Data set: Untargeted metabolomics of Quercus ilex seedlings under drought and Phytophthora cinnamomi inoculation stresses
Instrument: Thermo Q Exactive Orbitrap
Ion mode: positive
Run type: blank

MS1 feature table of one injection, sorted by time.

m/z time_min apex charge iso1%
265.1794 10.78 5.3e5 - -
400.3042 10.78 4.9e5 - -
177.0909 10.78 3.0e5 - -
366.2310 10.78 3.0e5 - -
243.1062 10.78 2.7e5 - -
141.0908 10.78 2.6e5 - -
229.1407 10.78 2.3e5 - -
633.1493 10.78 6.0e5 1 48
628.1939 10.78 4.3e5 - -
384.3100 10.78 3.3e5 - -
466.5339 10.79 1.9e6 1 41
292.2607 10.79 2.9e5 - -
347.2551 10.79 4.9e5 - -
449.3710 10.79 4.4e5 - -
270.2787 10.79 3.2e5 - -
106.9994 10.79 2.5e5 - -
123.0914 10.79 2.3e5 - -
130.9649 10.80 4.7e5 - -
139.0543 10.80 2.6e5 - -
271.1511 10.80 2.3e5 - -
116.9925 10.80 2.9e5 - -
498.8495 10.81 2.8e5 - -
346.9571 10.81 2.5e5 - -
304.9322 10.81 2.4e5 - -
119.9866 10.81 2.3e5 - -
298.9531 10.81 1.9e5 - -
369.2395 10.81 1.1e6 - -
116.9814 10.81 1.0e6 - -
149.0070 10.81 8.7e5 - -
415.2362 10.81 7.5e5 - -
331.2838 10.81 4.9e5 - -
421.2533 10.81 3.4e5 - -
622.8412 10.82 2.5e5 - -
71.9880 10.82 2.1e5 - -
217.0742 10.82 2.0e5 - -
112.0755 10.82 1.9e5 - -
136.9308 10.82 2.6e5 - -
283.2628 10.82 2.4e5 - -
349.1820 10.82 2.3e5 - -
241.1043 10.82 2.0e5 - -
339.1570 10.83 5.1e5 - -
87.0830 10.83 5.0e5 - -
133.0394 10.83 3.7e5 - -
293.2451 10.83 2.6e5 - -
121.0526 10.83 2.0e5 - -
84.0806 10.83 1.9e5 - -
130.9638 10.84 3.4e5 - -
363.2500 10.84 3.1e5 - -
335.2427 10.85 3.8e5 - -
270.9100 10.85 2.8e5 - -
254.8991 10.85 2.4e5 - -
197.0418 10.85 2.3e5 - -
319.1941 10.85 1.4e6 1 19
249.1845 10.85 1.1e6 - -
325.2111 10.85 1.1e6 - -
116.9821 10.85 9.9e5 - -
365.1996 10.85 7.5e5 - -
351.2202 10.85 5.0e5 - -
201.0997 10.85 4.1e5 - -
387.1815 10.85 3.8e5 - -
480.5495 10.85 3.0e5 - -
633.4538 10.85 2.9e5 - -
180.9996 10.85 2.1e5 - -
154.0470 10.85 1.9e5 - -
281.2448 10.86 8.2e5 - -
174.0286 10.86 2.5e5 - -
298.9149 10.86 2.3e5 - -
119.9866 10.86 2.2e5 - -
545.4015 10.86 7.3e5 - -
589.4281 10.86 3.5e5 - -
535.3388 10.86 2.1e5 - -
501.3754 10.87 1.1e6 1 29
441.2517 10.87 3.4e5 - -
231.0472 10.87 2.2e5 - -
424.8450 10.87 2.1e5 - -
109.0622 10.87 1.9e5 - -
457.3492 10.87 1.6e6 1 28
395.2553 10.87 7.6e5 - -
303.2887 10.87 3.3e5 - -
128.1431 10.87 2.4e5 - -
258.9264 10.87 2.4e5 - -
74.0680 10.88 5.6e5 - -
497.3954 10.88 2.2e5 - -
159.9820 10.88 2.2e5 - -
98.9611 10.88 2.8e5 - -
393.2970 10.88 2.3e5 - -
306.8941 10.88 2.1e5 - -
339.2877 10.88 2.0e5 - -
365.3020 10.89 1.4e6 1 22
223.1299 10.89 3.1e5 - -
153.9481 10.89 2.3e5 - -
271.1513 10.89 2.2e5 - -
217.0319 10.89 2.2e5 - -
408.3078 10.89 6.7e5 - -
433.2405 10.89 5.8e5 - -
381.2609 10.89 2.9e5 - -
425.2139 10.89 2.2e5 - -
210.0065 10.89 2.0e5 - -
133.0291 10.90 3.0e5 - -
116.9815 10.90 1.1e6 - -
